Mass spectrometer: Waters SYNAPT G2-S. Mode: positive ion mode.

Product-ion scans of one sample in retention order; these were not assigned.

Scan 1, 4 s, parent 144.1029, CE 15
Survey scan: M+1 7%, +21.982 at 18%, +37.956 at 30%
strong (>30%): 112.9869 144.1003
medium (5-30%): 131.2649

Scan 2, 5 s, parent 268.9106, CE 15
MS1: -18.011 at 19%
strong (>30%): 103.9573 123.0817 132.9080 148.9254 149.9058 149.9166 192.8732 195.8023 208.0853 232.8822

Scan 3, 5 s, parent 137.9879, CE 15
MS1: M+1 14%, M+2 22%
strong (>30%): 111.9686

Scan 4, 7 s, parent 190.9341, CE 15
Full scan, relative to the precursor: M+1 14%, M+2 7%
strong (>30%): 135.0459 150.9004 165.0325
medium (5-30%): 136.0475

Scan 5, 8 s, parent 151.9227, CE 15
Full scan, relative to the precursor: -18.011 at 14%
strong (>30%): 107.4193

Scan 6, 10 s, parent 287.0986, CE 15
strong (>30%): 209.8738
medium (5-30%): 128.8725 130.0160 144.1395 151.9829 209.9030 210.8723 211.8734 227.8833 279.7174

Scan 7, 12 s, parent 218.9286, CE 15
strong (>30%): 145.9290 151.9250
medium (5-30%): 114.9593 116.9758 133.9153 136.9323 204.0818

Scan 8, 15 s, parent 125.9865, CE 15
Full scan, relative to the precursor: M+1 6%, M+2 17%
strong (>30%): 102.0468 106.1849 107.5824 111.6393 112.1798 122.6257 123.7673

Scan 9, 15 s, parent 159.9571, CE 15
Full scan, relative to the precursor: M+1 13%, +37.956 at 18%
strong (>30%): 104.2139 129.8000 148.5337

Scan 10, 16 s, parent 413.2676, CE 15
strong (>30%): 192.1182 250.1778 255.8198 271.8703 302.1447 308.7525 311.8364 323.1076 329.8466 381.8991

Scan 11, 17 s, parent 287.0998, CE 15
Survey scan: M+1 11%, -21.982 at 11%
strong (>30%): 150.9138 157.8980 184.9415 190.8618 209.8660 209.8726 212.8708 223.8649 227.8844 245.8977

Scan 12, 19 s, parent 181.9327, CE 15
strong (>30%): 103.9452 113.9641 121.0732 123.1315 124.8887 153.0707

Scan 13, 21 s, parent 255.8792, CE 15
strong (>30%): 132.9058 133.9101 148.9228 149.9063 151.9237 168.9244 185.1089 194.9074
medium (5-30%): 150.9173 192.9079

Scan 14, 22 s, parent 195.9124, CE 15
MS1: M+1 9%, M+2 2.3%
strong (>30%): 117.9310 138.9619 169.8600 180.0816
medium (5-30%): 105.8535 114.8952 124.9644 128.0958 156.8018 158.1050

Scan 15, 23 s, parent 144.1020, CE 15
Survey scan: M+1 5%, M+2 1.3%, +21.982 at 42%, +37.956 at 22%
strong (>30%): 109.2942 122.5053 125.1123 144.1005

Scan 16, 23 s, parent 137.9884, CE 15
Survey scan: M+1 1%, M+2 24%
strong (>30%): 114.3591 118.8021 126.8023 136.2641

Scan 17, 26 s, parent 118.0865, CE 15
strong (>30%): 105.6759

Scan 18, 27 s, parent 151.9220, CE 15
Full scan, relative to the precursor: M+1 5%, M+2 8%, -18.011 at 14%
strong (>30%): 113.9701

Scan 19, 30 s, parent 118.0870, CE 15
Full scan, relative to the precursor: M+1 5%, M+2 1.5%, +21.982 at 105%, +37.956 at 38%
strong (>30%): 115.0532

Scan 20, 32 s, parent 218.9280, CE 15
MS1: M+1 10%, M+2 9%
strong (>30%): 116.9343 118.9228 128.0632 131.9203 132.9213 136.9324 139.0063 140.9241 159.0404 182.8490

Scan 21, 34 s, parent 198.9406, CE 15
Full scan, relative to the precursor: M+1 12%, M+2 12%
strong (>30%): 110.0154 110.9584 112.9227 115.9577 137.0706 138.9227 138.9738 140.9171 152.0837 193.1323

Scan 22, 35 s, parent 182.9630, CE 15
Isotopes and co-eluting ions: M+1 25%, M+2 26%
strong (>30%): 112.9251 126.9741 127.9762 149.9838
medium (5-30%): 109.9655 118.9648 136.0362 140.9174 160.9258 162.9978

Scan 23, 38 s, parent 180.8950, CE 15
strong (>30%): 109.0765 147.6332

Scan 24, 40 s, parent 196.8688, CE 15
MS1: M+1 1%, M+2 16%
strong (>30%): 118.9180 154.0473 155.9874
medium (5-30%): 118.9224

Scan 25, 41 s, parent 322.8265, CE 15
strong (>30%): 163.0199 164.9259 164.9316 165.9661 173.0367 196.8670 196.8797 200.0200 223.0012 258.9181

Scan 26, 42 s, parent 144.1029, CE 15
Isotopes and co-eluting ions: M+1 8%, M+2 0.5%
strong (>30%): 144.1025
weak (<5%): 102.0556

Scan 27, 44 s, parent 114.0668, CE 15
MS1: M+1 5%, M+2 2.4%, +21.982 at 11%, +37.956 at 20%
strong (>30%): 114.0661

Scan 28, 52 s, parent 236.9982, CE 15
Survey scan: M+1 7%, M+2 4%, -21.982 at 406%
strong (>30%): 102.0475 119.0509 129.0394 135.0823 151.0643 151.9566 152.9938 153.0685 193.0993 220.0979

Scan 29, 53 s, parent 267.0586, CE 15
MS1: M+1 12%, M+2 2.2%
strong (>30%): 110.0705 110.0742 122.0249 124.0234 137.0602 137.1064 161.9855 169.9883 211.1063 258.0655

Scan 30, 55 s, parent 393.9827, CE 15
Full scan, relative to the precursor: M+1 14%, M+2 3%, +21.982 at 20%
strong (>30%): 101.9768 111.9615 114.0654 116.9291 127.9561 129.9730 131.9508 145.9675 201.9577 348.6938

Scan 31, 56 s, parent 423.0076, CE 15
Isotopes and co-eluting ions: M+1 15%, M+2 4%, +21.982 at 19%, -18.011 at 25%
strong (>30%): 124.9918
medium (5-30%): 115.1340 126.9720 136.9298 140.9875 144.9815 150.9683 168.9816 231.0829 295.9849

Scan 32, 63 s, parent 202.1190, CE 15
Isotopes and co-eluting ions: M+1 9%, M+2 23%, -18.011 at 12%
strong (>30%): 116.9766 122.9752 128.0713 130.0636 131.0709 133.0779 145.1074 164.0582 169.9928 196.9665

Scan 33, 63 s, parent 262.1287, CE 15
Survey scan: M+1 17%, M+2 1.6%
strong (>30%): 116.0471 118.9198 123.0441 136.0751 138.0550 151.0811 180.1016 180.9746 195.0176 200.1311

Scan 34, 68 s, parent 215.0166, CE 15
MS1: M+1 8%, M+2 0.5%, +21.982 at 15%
strong (>30%): 107.0512 117.0592 118.0668 118.9220 119.0488 136.0759 139.0054 161.0039
medium (5-30%): 137.9495 147.9964

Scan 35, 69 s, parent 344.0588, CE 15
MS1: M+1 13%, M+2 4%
strong (>30%): 118.9206 136.9212 151.0782 154.9682 170.0455 175.9965 198.1142 215.0204 226.0488 240.0382

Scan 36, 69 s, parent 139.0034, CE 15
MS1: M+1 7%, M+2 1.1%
strong (>30%): 102.0145 118.0519 119.7502

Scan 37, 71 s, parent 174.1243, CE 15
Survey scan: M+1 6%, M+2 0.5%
strong (>30%): 106.0301 119.0111 135.0972 136.9300 144.0560 148.1136 160.9673 162.0595 169.8227 174.1249

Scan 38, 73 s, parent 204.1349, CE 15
strong (>30%): 102.9438 110.0132 124.0756 125.0088 130.0644 131.0658 141.0655 142.0328 147.0456 166.9935

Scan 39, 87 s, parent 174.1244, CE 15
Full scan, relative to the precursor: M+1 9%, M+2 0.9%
strong (>30%): 118.0688 118.9197 130.0674 136.9231 144.0848 174.1222
medium (5-30%): 114.0369 115.0508 130.1216 158.0771

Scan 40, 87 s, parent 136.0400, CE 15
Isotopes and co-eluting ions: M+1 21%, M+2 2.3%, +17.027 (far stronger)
strong (>30%): 108.0482

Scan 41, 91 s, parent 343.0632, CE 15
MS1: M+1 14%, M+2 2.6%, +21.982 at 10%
strong (>30%): 133.9125 136.0770 166.0862 214.9086 241.9875 250.2506 255.0683 265.0239 280.0197 321.8540

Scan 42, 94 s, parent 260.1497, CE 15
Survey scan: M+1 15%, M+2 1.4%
strong (>30%): 260.1496
medium (5-30%): 114.0654 136.0747 136.9342 144.1016 145.9667 165.0384 175.9740 178.9535 216.1792

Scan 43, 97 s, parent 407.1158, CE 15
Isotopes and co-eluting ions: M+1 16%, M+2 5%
strong (>30%): 113.0610 116.0728 124.0070 163.9740 200.9939 205.9841 227.0178 231.0843 281.0545 407.1110

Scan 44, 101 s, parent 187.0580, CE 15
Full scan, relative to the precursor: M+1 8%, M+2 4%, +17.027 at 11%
strong (>30%): 105.0591 119.0386 126.9501 143.0724 157.0220 169.9771 170.0337 183.9740 187.0579
medium (5-30%): 109.9998

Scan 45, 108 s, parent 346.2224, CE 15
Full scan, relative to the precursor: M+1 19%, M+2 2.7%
strong (>30%): 139.1121 144.1002 243.0592 346.2183 346.2266
medium (5-30%): 142.0316 151.0592 189.0648 214.0512 269.1419

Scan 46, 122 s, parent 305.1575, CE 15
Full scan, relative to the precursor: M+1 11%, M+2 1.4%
strong (>30%): 305.1573

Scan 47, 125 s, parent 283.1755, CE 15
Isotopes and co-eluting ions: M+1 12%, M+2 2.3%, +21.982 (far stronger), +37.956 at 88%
strong (>30%): 121.0848 123.0115 129.0663 136.0761 138.0038 154.0771 161.1059 169.0769 176.0758 224.0700

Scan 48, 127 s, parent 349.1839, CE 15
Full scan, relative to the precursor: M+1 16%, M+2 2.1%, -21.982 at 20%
strong (>30%): 349.1837
weak (<5%): 349.2611

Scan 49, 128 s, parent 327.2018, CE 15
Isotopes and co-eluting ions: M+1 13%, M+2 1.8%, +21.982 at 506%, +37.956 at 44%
strong (>30%): 133.0868 134.0454 182.0500 208.0282
medium (5-30%): 107.0355 157.0324 165.0225 174.1079 195.1229 209.0346

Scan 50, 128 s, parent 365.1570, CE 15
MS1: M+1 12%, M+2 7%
strong (>30%): 306.1604
medium (5-30%): 305.1572 307.1629
weak (<5%): 308.1638

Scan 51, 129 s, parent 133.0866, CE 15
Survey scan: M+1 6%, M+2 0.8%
strong (>30%): 103.0203 104.0511 105.0696 107.0871

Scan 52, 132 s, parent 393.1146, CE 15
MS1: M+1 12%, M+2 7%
strong (>30%): 393.2100
weak (<5%): 393.2922

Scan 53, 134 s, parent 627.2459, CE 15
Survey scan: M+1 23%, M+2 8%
strong (>30%): 393.2077 451.2137
medium (5-30%): 194.0248 219.0617 241.0765 257.9831 396.0598 452.2240 563.2797 627.2463

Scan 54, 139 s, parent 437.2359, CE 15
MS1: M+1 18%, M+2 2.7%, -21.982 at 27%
strong (>30%): 437.2355
weak (<5%): 437.3223

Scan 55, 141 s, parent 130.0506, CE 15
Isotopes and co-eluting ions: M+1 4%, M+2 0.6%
strong (>30%): 103.0540

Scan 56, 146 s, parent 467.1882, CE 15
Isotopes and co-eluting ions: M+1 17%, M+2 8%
strong (>30%): 408.1914 409.1953
medium (5-30%): 293.1283 293.1721 295.1911 335.0110 349.1809 350.1852 351.1898 410.1975

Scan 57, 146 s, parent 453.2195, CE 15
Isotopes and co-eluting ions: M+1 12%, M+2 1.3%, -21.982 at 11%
strong (>30%): 203.0635 213.0736 219.0128 244.0525 278.1820 280.1006 304.0118 435.1242 437.1653 453.2160

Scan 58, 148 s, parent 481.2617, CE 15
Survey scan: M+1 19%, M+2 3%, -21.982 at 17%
strong (>30%): 481.2616

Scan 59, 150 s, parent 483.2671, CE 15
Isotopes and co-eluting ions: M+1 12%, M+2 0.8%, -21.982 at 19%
strong (>30%): 483.2682
medium (5-30%): 172.0435 204.0783 230.1536 253.0519 295.2259 306.1619 308.1176 309.1697 468.1812

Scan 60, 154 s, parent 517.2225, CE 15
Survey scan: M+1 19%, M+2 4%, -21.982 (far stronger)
strong (>30%): 133.0862 177.1115 503.3057
medium (5-30%): 175.0967 265.1660 415.2511 459.2857 504.3116 517.2180 517.2263

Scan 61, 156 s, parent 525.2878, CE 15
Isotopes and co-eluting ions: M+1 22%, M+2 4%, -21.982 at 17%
strong (>30%): 525.2877
weak (<5%): 525.3829

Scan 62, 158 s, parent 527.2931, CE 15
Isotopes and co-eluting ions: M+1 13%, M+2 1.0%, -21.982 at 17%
strong (>30%): 527.2921
medium (5-30%): 144.0874 160.9923 193.0356 225.0673 254.1035 352.1244 433.9278 464.6526 473.1907

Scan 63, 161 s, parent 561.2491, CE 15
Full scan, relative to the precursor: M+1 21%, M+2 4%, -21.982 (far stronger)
strong (>30%): 561.2486
weak (<5%): 107.0093 211.0073 286.9967 316.1126 316.9677 385.2192 414.9303 543.2309 543.3050

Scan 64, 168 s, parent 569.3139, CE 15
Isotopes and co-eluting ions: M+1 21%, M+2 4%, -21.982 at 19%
strong (>30%): 569.3141

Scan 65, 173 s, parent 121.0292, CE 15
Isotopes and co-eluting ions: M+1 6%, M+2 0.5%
strong (>30%): 121.0286

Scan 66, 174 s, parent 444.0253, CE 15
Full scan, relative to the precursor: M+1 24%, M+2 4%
strong (>30%): 142.0973 250.1891 250.1942 268.2020 365.0563
medium (5-30%): 171.9500 226.9298 269.1333 321.0624 425.0855

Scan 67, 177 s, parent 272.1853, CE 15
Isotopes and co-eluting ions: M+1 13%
strong (>30%): 130.0637 132.9047 141.0354 141.0713 147.9816 152.0642 161.0808 193.0778 213.0509 255.1192

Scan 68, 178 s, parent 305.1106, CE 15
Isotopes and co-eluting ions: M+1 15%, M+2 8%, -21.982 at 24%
strong (>30%): 117.0417 121.0154 175.9916 180.0713 185.9654 202.9649 203.0738 224.0606 225.0798 226.0767

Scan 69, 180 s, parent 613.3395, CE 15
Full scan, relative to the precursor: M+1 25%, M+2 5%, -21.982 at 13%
strong (>30%): 613.3394

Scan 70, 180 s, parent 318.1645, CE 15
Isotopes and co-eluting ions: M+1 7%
strong (>30%): 132.0032 142.0350 157.0702 174.9826 175.9608 239.0758 259.1031 274.3388 301.1350 318.1628

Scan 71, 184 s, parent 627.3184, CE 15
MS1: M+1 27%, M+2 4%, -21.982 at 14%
strong (>30%): 569.3125 627.3185
medium (5-30%): 570.3156
weak (<5%): 571.3185

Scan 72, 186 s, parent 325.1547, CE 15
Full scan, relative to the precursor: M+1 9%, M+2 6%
strong (>30%): 107.9733 120.0817 139.1114 181.1060 209.8743
medium (5-30%): 188.0037 221.0889 227.1476 266.1205 305.1523

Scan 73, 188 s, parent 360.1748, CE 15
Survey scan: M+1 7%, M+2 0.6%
strong (>30%): 360.1741 360.1797
medium (5-30%): 131.0483 147.8687 211.1217 260.8061 267.1428 309.8651 312.6671 348.4169

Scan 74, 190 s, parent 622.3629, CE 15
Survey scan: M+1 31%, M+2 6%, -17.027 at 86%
strong (>30%): 140.0683 189.0574 274.1433 306.8509 330.9420 392.9860 405.0188 450.1791 582.5236
medium (5-30%): 477.1773

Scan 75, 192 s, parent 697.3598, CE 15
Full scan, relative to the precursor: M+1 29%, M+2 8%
strong (>30%): 523.2056 593.0574 697.3601
medium (5-30%): 148.1086 176.1263 251.1030 351.1215 358.0117 388.1082 648.3815

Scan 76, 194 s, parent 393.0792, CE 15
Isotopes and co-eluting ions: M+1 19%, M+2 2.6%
strong (>30%): 217.0471
medium (5-30%): 196.0728 218.0505 228.0735 289.0827 306.1120 331.1619 393.0831
weak (<5%): 141.0518 220.1348

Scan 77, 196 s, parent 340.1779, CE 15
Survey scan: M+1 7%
strong (>30%): 340.1776
medium (5-30%): 116.1199 168.1222 171.0763 174.0145 180.9605 192.0347 203.1176 207.9624 295.3008

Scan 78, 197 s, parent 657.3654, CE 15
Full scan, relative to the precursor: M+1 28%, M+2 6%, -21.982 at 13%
strong (>30%): 657.3655

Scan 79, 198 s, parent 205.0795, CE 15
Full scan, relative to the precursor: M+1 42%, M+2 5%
strong (>30%): 164.0408
medium (5-30%): 106.0657 131.0611 163.0335 165.0450 166.0365
weak (<5%): 104.0498 118.0655 130.0695 165.0305

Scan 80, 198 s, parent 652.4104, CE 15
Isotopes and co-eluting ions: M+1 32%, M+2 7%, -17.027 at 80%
strong (>30%): 113.0241 177.0560 250.9778 257.0872 275.1327 303.0841 385.9501 429.0188 429.9938 479.1197

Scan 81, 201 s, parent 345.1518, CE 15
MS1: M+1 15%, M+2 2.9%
strong (>30%): 317.0262 345.1539
medium (5-30%): 127.9935 128.0632 148.9217 166.9391 188.0337 215.0579 219.0326 311.9694

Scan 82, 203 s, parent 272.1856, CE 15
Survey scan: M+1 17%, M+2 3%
strong (>30%): 117.0687 118.0585 128.0514 130.0681 134.0637 142.0615 160.9936 191.9452 219.0811 232.0861

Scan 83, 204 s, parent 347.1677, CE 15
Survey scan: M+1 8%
strong (>30%): 307.1292 347.1658
medium (5-30%): 124.1305 128.1588 154.0619 201.8871 206.8366 298.3014 338.0307 343.1595

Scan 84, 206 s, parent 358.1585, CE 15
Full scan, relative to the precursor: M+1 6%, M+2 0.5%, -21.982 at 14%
strong (>30%): 101.0624 136.0770 147.0078 181.0882 182.0798 224.0585 233.0842 244.0691 255.0972 301.0982

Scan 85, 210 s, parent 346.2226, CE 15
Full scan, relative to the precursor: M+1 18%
strong (>30%): 124.0863 163.0076 170.8788 175.1149 190.9606 192.0585 209.8706 220.0562 266.0759 346.2263

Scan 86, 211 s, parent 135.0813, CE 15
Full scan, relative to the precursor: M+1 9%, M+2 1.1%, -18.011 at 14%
strong (>30%): 119.0622

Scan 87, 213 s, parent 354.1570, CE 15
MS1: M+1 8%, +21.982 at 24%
strong (>30%): 112.9015 149.0252 155.9991 167.0775 234.9897 240.2429 241.3037 253.1212 294.8875 316.2966

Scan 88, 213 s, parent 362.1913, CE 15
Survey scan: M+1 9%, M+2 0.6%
strong (>30%): 362.1919
medium (5-30%): 124.0853 145.0151 175.1142
weak (<5%): 149.0946 186.0252 189.0411 219.1346 238.1214 289.1060

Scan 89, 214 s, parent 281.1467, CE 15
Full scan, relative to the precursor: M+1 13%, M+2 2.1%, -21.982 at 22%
strong (>30%): 140.0524 152.9826 157.9711 169.0639 174.0994 180.0801 181.0566 194.0694 196.1428 232.9885

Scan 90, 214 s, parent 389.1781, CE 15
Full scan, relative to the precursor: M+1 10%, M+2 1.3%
strong (>30%): 389.1790
medium (5-30%): 128.0649 131.0849 133.0252 133.0878 143.0714 145.0179 200.8378 304.1268 326.1469

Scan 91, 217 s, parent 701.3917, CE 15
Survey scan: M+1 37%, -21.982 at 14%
strong (>30%): 701.3892
medium (5-30%): 275.0357 416.6810 422.0972 429.6951 501.9048 532.5903 553.9529 626.3774 658.9657

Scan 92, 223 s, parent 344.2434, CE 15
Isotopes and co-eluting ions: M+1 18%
strong (>30%): 123.0999 138.0673 159.9996 187.1089 225.1295 235.1001 249.0999 260.9411 285.0515 285.0588

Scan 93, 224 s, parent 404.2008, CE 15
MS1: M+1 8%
strong (>30%): 404.2023
medium (5-30%): 136.1026 217.8729 229.0848 266.2997 270.8614 355.7820 372.1647 379.3702 387.8950

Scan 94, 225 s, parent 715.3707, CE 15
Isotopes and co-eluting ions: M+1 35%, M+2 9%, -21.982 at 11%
strong (>30%): 715.3717
medium (5-30%): 657.3554 657.3664
weak (<5%): 602.3500 614.3427 625.8516 658.3593 658.3717 659.3636 659.3773

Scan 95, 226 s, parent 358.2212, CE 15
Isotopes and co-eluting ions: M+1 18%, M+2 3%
strong (>30%): 133.1029 138.9655 140.0188 183.1006 190.0773 253.1360 254.8806 277.0739 302.7831 333.3653

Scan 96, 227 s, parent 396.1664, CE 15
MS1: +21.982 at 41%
strong (>30%): 103.0547 134.9919 147.0792 149.1008 151.9803 184.9893 197.9886 245.1788 283.9271 299.0133

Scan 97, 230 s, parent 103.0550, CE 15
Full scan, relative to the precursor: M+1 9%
strong (>30%): 103.0548

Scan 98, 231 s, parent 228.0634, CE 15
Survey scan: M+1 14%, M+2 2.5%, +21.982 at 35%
strong (>30%): 105.0725 129.0692 132.9038 135.1223 187.0132 199.0713 199.1102

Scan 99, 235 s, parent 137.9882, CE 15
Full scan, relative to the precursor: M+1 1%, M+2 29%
strong (>30%): 115.0556

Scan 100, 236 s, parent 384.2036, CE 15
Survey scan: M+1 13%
strong (>30%): 384.2003
medium (5-30%): 100.9885 134.1035 154.0543 155.9013 173.1318 190.9581 207.1000 249.8984 271.3070
